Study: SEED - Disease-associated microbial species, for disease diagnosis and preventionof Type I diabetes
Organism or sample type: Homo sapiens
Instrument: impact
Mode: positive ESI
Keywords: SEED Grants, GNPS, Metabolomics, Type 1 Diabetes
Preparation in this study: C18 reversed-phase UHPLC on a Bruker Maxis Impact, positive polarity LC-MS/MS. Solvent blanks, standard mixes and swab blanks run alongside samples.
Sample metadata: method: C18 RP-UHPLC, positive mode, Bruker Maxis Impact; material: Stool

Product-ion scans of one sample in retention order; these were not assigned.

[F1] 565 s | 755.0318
strong (>30%): 752.5159 751.5073 737.4932 679.4505 621.4077 563.3675 506.3277 505.3265 447.2851 389.2446 313.1958 233.1734 186.1210 175.1293 157.1201 157.1027 117.0891
medium (5-30%): 680.4547 622.4142 564.3717 457.3080 448.2910 371.2361 331.2005

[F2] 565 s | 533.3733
strong (>30%): 533.3734
medium (5-30%): 531.3775
weak (<5%): 530.3861 530.3488 249.1048

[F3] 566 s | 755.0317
strong (>30%): 753.4855 752.5164 751.5091 737.4886 679.4417 622.4126 621.4091 564.3755 563.3650 505.3234 448.2897 447.2866 389.2457 331.2028 186.1200 175.1305 157.1205 157.1012 117.0888
medium (5-30%): 738.4850 732.4775 680.4526 506.3310 503.3126 390.2511 313.1898 233.1722 115.0727

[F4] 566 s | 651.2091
strong (>30%): 649.4839 631.4731 337.0992
medium (5-30%): 632.4785 338.1026
weak (<5%): 648.5220 648.4769 633.4847 317.1753

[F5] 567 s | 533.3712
strong (>30%): 533.3730
medium (5-30%): 531.3781
weak (<5%): 531.4912 530.4838 530.4236 275.1216 249.1060

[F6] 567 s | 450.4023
strong (>30%): 450.4019
weak (<5%): 448.3848 448.2927 447.2952

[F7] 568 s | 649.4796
strong (>30%): 649.4784 631.4763 337.0986
medium (5-30%): 647.4423 646.4972 646.4443 632.4790 338.1034
weak (<5%): 317.1815

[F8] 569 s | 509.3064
strong (>30%): 509.3072 506.4242 488.4158
medium (5-30%): 507.4231 507.3147 506.5580 490.4260 489.4187
weak (<5%): 125.0956

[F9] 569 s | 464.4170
strong (>30%): 464.4166 462.4007
weak (<5%): 461.3788 461.3355 207.1328 158.9595

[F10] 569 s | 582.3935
strong (>30%): 582.3935
medium (5-30%): 580.4534 579.4827 579.4221 267.1483
weak (<5%): 580.6833 579.8901 579.3469 524.4376 490.8012 348.8917 337.0966 330.8829 308.8948 268.1569 262.2415 250.2485 240.9145 226.9451 172.1290

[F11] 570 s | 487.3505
strong (>30%): 487.3515
medium (5-30%): 485.4425 485.3406 484.4455 375.1977 240.9125 158.9617 70.0657
weak (<5%): 484.3626 431.2611 427.3120 376.2025 319.1407 226.9490 216.9166

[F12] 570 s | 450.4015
strong (>30%): 450.4015
weak (<5%): 448.3860 447.2794 90.9747

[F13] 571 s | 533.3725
strong (>30%): 533.3712 531.3770
medium (5-30%): 530.4022
weak (<5%): 530.3699

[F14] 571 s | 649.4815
strong (>30%): 649.4819 631.4714 337.0981
medium (5-30%): 647.4283 646.4961 632.4776 625.0729 338.1003
weak (<5%): 633.4832 624.7369 347.2487

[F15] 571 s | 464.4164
strong (>30%): 464.4170 462.4011
medium (5-30%): 461.3299
weak (<5%): 461.3849 443.3181

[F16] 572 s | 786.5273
strong (>30%): 786.5273
weak (<5%): 784.5829 783.5829 758.0051 757.5050 621.4044 563.3675 505.3243 447.2843 389.2404 233.1702 186.1207 175.1287

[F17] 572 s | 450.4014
strong (>30%): 450.4007
weak (<5%): 448.3829 90.9751

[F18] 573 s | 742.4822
strong (>30%): 742.4841
medium (5-30%): 740.5594 739.5521 717.4592
weak (<5%): 738.5347 720.4731 719.9844 719.4869 718.4583 718.1427 717.7935 679.4314 604.5114 563.3633 505.3246 337.0988 226.9491 200.1147 175.1277

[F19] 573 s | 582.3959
strong (>30%): 582.3934
medium (5-30%): 580.4883 580.4326 579.8959 579.4780 579.4133 546.5151 264.2621
weak (<5%): 580.8503 547.5222 543.3970 479.4009 348.8942 337.0974 330.8832 308.8983 282.2738 267.1539 240.9155 226.9472 95.0835 90.9763

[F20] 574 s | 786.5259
strong (>30%): 786.5269
weak (<5%): 783.5798 679.4465 621.4053 563.3650 505.3259 447.2847 389.2403 186.1206 175.1303 117.0887

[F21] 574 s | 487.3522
strong (>30%): 487.3477
medium (5-30%): 485.4360 485.3380 484.4409 240.9124 100.1088
weak (<5%): 484.4049 217.0780 216.9157 158.9619 148.9305 90.9723

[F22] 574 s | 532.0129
strong (>30%): 532.0131
medium (5-30%): 530.4818 530.3654 529.3705 275.1540 261.1427
weak (<5%): 530.4432 529.4849 529.3189 514.4276 475.3842 416.3484 226.9452 158.9601

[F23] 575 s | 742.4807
strong (>30%): 742.4844
medium (5-30%): 740.5571 739.5447 717.7963 717.4609
weak (<5%): 740.4345 739.9777 738.5303 719.9769 719.4741 718.4871 718.1290 706.9738 706.4811 679.4530 337.1001 265.9579 260.2326 226.9468

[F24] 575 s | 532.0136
strong (>30%): 532.0141
medium (5-30%): 530.4723 530.4149 529.3633 275.1562 261.1411
weak (<5%): 530.3575 529.5035 529.4183 515.4368 514.4251 512.4117 409.2607 389.2462 337.0974 233.1096 158.9587 90.9789

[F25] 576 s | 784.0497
strong (>30%): 781.8373 781.5020 781.1649 780.8316 737.4886 680.4554 679.4447 621.4047 564.3682 563.3658 505.3249 447.2842 389.2432 331.2011 233.1706 186.1196 175.1282 157.0998 117.0889
medium (5-30%): 782.5092 782.1696 780.4940 738.4893 622.4142 506.3274 448.2841 313.1935 157.1174

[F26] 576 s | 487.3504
strong (>30%): 487.3494
medium (5-30%): 485.4442 485.3506 484.4317 240.9120 226.9477 158.9612 100.1101 90.9751
weak (<5%): 449.3302 410.2567 216.9176

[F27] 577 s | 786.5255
strong (>30%): 786.5251
weak (<5%): 621.4037 563.3643 505.3241 447.2823 389.2433 117.0888

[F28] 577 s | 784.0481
strong (>30%): 781.8362 781.5007 781.1662 780.8288 737.4891 679.4472 621.4064 564.3675 563.3625 506.3250 505.3224 447.2820 389.2436 186.1199 175.1277 157.1007 117.0887
medium (5-30%): 738.4855 680.4501 622.4102 448.2857 337.0954 331.2015 233.1688 215.1401 157.1158

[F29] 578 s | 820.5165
strong (>30%): 787.5287 787.0273 786.5247
medium (5-30%): 788.0292
weak (<5%): 788.5304

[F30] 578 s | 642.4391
strong (>30%): 642.4393
medium (5-30%): 640.4429 640.0807 639.7537 639.4492 639.3997
weak (<5%): 639.9243 639.8728 639.1417 621.5246 611.4194 607.3811 591.4458 522.3864 365.2598 325.1915 317.1649 211.0870
